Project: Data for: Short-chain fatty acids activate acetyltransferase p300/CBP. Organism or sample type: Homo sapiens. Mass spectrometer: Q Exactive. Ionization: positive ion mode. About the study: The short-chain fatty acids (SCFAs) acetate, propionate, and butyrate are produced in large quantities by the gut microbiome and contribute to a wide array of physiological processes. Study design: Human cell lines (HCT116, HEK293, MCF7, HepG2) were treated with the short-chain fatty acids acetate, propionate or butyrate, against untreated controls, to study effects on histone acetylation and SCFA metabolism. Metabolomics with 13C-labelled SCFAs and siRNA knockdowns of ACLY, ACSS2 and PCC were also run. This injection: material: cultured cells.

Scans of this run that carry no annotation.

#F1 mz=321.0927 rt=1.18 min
strong (>30%): 62.9829 233.0404
medium (5-30%): 229.0092
weak (<5%): 219.0247

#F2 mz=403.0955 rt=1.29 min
strong (>30%): 62.9829 233.0403
medium (5-30%): 229.0091 234.0433 247.0560 275.0505
weak (<5%): 133.0241

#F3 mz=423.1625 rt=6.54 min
strong (>30%): 145.0766
medium (5-30%): 146.0798 279.0939
weak (<5%): 280.0974

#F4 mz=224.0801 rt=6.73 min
strong (>30%): 111.0145 113.0101 224.0802
medium (5-30%): 112.0178 222.0236
weak (<5%): 78.8992 126.8638 138.1020

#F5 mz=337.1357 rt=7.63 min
strong (>30%): 319.1253 337.1357
medium (5-30%): 59.0615 279.0938 320.1287

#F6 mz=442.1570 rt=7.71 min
strong (>30%): 442.1572
medium (5-30%): 396.1518 397.1551
weak (<5%): 262.0908 278.1097 294.0811

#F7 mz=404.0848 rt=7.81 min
strong (>30%): 278.1099 304.1256 404.0852
medium (5-30%): 96.0065 279.1133 285.0811 300.0919 305.1290
weak (<5%): 263.0992 301.0953

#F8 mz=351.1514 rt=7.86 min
strong (>30%): 333.1409 351.1515
medium (5-30%): 334.1443

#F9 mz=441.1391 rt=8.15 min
strong (>30%): 382.1032 441.1395
medium (5-30%): 278.1100 279.0940 302.1100 336.0978 348.1156 383.1065 395.1342
weak (<5%): 337.1009 349.1188 384.0992 396.1374 439.1328

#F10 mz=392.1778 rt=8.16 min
strong (>30%): 392.1779
medium (5-30%): 346.1725 347.1759
weak (<5%): 149.0240 278.1099

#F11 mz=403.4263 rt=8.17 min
strong (>30%): 202.2173
medium (5-30%): 142.1596 203.2206

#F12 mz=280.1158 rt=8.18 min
strong (>30%): 278.1098
medium (5-30%): 157.0501 158.0533 201.0468 219.0576
weak (<5%): 220.0609
